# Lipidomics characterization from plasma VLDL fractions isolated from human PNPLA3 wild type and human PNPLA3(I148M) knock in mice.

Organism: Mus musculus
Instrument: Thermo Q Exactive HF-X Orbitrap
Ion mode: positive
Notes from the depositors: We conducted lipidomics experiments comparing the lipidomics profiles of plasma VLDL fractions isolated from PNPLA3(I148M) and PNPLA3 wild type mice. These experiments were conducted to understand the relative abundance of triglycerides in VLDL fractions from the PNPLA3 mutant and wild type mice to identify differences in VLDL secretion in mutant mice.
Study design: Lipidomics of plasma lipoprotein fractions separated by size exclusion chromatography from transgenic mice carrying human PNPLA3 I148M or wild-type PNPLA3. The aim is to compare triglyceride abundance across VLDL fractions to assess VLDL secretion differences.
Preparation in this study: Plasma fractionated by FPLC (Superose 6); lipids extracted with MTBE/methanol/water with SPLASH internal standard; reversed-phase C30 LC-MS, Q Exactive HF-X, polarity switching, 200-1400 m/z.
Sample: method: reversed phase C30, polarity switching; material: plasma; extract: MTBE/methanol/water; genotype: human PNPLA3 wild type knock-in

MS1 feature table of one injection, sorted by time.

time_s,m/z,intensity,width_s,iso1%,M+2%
113,291.232,4.6e5,11,20,-
113,312.230,3.7e5,9,26,-
113,355.235,2.5e5,9,-,-
113,309.242,2.1e5,10,-,-
113,211.110,2.1e5,9,-,-
113,311.209,2.0e5,9,-,-
113,330.180,1.6e5,9,-,-
113,316.321,1.5e5,23,-,-
113,313.143,1.3e5,9,-,-
118,378.321,4.0e5,9,21,-
118,302.305,2.5e5,42,20,-
118,456.424,2.1e5,14,-,-
119,383.204,2.7e5,10,16,-
119,443.421,1.5e5,15,32,-
120,288.253,3.9e5,36,-,-
120,355.934,3.5e5,209,-,-
121,301.141,5.5e5,8,21,-
121,324.217,2.8e5,9,19,-
121,342.167,1.3e5,8,-,-
121,205.086,1.3e5,8,-,-
121,265.143,1.3e5,10,-,-
122,664.463,1.4e5,12,40,-
122,209.081,1.3e5,9,-,-
122,620.437,1.8e5,12,42,-
123,475.447,5.6e5,8,28,-
123,576.411,2.0e5,11,38,-
125,246.222,1.2e5,7,-,-
126,532.385,2.4e5,12,33,-
126,228.269,1.3e5,15,-,-
128,488.358,2.5e5,11,30,-
130,388.398,2.7e5,9,-,-
130,444.332,2.5e5,10,28,-
132,258.279,2.1e5,16,-,-
132,308.279,2.0e5,25,-,-
132,400.306,1.9e5,9,-,-
133,501.463,4.2e5,15,37,-
137,343.368,1.9e5,11,23,-
138,568.340,4.6e5,12,31,-
138,269.209,2.6e5,10,-,-
140,448.290,2.4e5,10,22,-
140,420.259,1.9e5,11,-,-
140,325.357,1.5e5,14,-,-
140,329.159,1.4e5,11,-,-
141,361.222,1.2e5,10,-,-
143,526.293,1.2e5,13,-,-
147,369.384,2.0e5,16,24,-
149,329.211,1.9e5,10,-,-
149,572.335,1.3e5,10,-,-
150,445.436,4.5e5,10,31,-
154,289.237,1.7e5,11,-,-
154,306.264,1.6e5,11,-,-
155,482.324,2.1e5,9,27,-
155,311.219,1.7e5,10,-,-
158,458.348,1.3e5,11,-,-
161,315.229,3.0e5,12,25,-
162,293.247,4.5e5,11,21,-
162,369.261,1.3e5,11,-,-
164,266.284,2.1e5,12,-,-
164,275.237,1.8e5,10,-,-
168,228.232,3.3e5,10,15,-
172,284.331,3.0e5,12,21,-
173,546.356,1.2e5,11,49,-
177,503.478,3.5e5,10,39,-
178,286.310,4.2e5,7,18,-
182,619.444,2.2e5,16,38,-
185,319.284,1.9e5,22,-,-
188,600.469,5.8e5,259,-,-
189,556.442,6.0e5,285,-,-
189,513.419,2.2e5,161,-,-
189,689.524,1.4e5,264,-,-
190,242.284,2.8e5,6,21,-
190,311.255,2.3e5,39,-,-
190,518.322,2.0e5,11,43,-
190,426.357,1.4e5,10,-,-
192,312.326,3.1e5,9,22,-
193,485.468,1.5e5,9,-,-
202,469.314,3.3e5,11,28,-
203,551.381,6.1e5,9,24,-
203,360.362,3.4e5,13,30,-
203,652.418,1.8e5,10,52,-
203,376.263,1.3e5,9,-,-
203,268.300,5.7e5,7,16,-
204,676.500,1.7e5,8,-,-
204,242.248,1.5e5,9,-,-
207,632.473,2.5e5,9,41,-
209,297.240,3.2e5,9,-,-
209,292.284,1.4e5,9,-,-
210,588.447,5.1e5,9,36,-
210,275.258,1.2e5,10,-,-
212,486.346,1.3e5,9,-,-
213,415.426,5.5e5,13,27,-
215,425.287,4.7e5,12,27,-
215,420.332,4.5e5,12,23,-
219,439.341,2.2e5,10,41,-
219,352.285,1.3e5,9,-,-
220,637.306,3.4e5,11,27,-
220,418.301,1.2e5,9,-,-
220,339.252,1.2e5,10,-,-
220,395.315,1.2e5,10,-,-
223,417.297,4.3e5,9,-,-
235,638.430,1.5e5,21,-,-
239,510.356,2.3e5,11,32,-
253,300.290,1.7e5,10,-,-
255,285.298,2.2e5,164,-,-
255,555.177,1.4e5,19,-,-
255,407.256,1.4e5,11,-,-
255,299.258,1.3e5,13,-,-
255,425.267,1.3e5,7,-,-
256,312.362,5.7e5,11,22,-
262,554.176,2.6e5,21,-,-
263,369.384,4.5e5,12,-,-
263,371.101,1.7e5,21,35,-
268,698.461,1.3e5,9,39,-
269,314.342,3.1e5,8,21,-
272,368.425,2.0e5,35,27,-
279,672.526,4.4e5,199,-,-
279,385.379,1.6e5,11,-,-
283,651.443,2.5e5,17,-,-
286,650.439,6.1e5,20,-,-
287,270.315,2.1e5,7,-,-
296,541.451,2.6e5,198,25,-
297,546.353,1.6e5,11,36,-
303,325.271,3.8e5,10,22,-
305,452.395,6.4e5,219,-,-
309,391.342,1.2e5,13,-,-
349,242.035,4.3e5,4,-,-
349,226.012,3.3e5,4,-,-
349,261.066,3.3e5,4,-,-
349,201.008,1.6e5,4,-,-
349,256.087,1.5e5,4,-,-
365,520.421,1.3e5,5,-,-
367,538.387,1.5e5,10,34,-
367,628.195,3.4e5,16,62,44
369,339.287,1.6e5,8,-,-
370,226.012,4.5e5,4,-,-
370,228.008,1.7e5,9,-,-
370,476.395,1.5e5,5,-,-
376,431.384,2.4e5,81,28,-
383,328.321,1.8e5,9,-,-
389,226.012,3.1e5,4,-,-
389,305.157,1.2e5,6,-,-
391,717.613,1.8e5,58,-,-
393,223.070,2.5e5,8,-,-
393,277.069,1.5e5,21,-,-
394,384.347,3.0e5,121,-,-
395,406.329,3.9e5,118,-,-
395,208.170,1.3e5,107,-,-
396,430.364,2.2e5,158,-,-
396,747.566,1.8e5,240,-,-
397,702.537,5.4e5,237,-,-
397,368.425,1.3e5,23,-,-
397,791.592,1.3e5,55,-,-
397,733.550,1.3e5,49,-,-
397,487.361,1.2e5,108,-,-
398,644.495,4.9e5,269,-,-
398,298.310,2.0e5,7,-,-
398,393.298,1.5e5,12,-,-
398,470.351,1.3e5,22,-,-
399,688.521,3.9e5,44,-,-
399,354.337,2.4e5,115,-,-
399,310.310,1.5e5,11,-,-
399,703.540,2.7e5,58,-,-
399,732.547,2.4e5,89,-,-
399,760.578,2.0e5,94,-,-
404,678.471,3.5e5,16,40,-
405,364.342,2.9e5,115,-,-
405,585.477,2.6e5,189,-,-
405,776.573,1.8e5,56,-,-
406,746.563,3.8e5,239,-,-
406,790.589,2.5e5,229,-,-
406,453.398,1.8e5,190,-,-
407,645.498,1.8e5,58,-,-
408,392.373,1.5e5,9,-,-
410,469.393,2.0e5,127,-,-
410,529.325,1.8e5,7,-,-
410,435.322,1.8e5,7,-,-
410,450.358,1.5e5,8,-,-
411,436.342,3.6e5,9,32,-
411,803.544,3.5e5,5,47,-
411,479.348,3.5e5,8,34,-
411,429.240,3.2e5,6,26,-
411,717.556,1.4e5,79,-,-
411,209.081,1.2e5,10,-,-
412,557.446,2.2e5,53,-,-
412,279.158,1.6e5,42,-,-
413,601.472,2.1e5,257,-,-
414,716.552,3.1e5,206,-,-
414,475.394,1.2e5,59,-,-
415,629.503,2.4e5,72,-,-
417,310.310,1.6e5,13,-,-
417,409.372,1.3e5,97,-,-
418,388.342,4.4e5,6,28,-
418,673.529,1.7e5,197,-,-
419,628.500,5.9e5,200,-,-
420,834.615,1.4e5,70,-,-
420,364.305,1.2e5,66,-,-
423,452.358,1.2e5,365,-,-
424,312.326,1.8e5,6,-,-
425,552.403,2.0e5,8,-,-
428,615.488,4.0e5,228,24,-
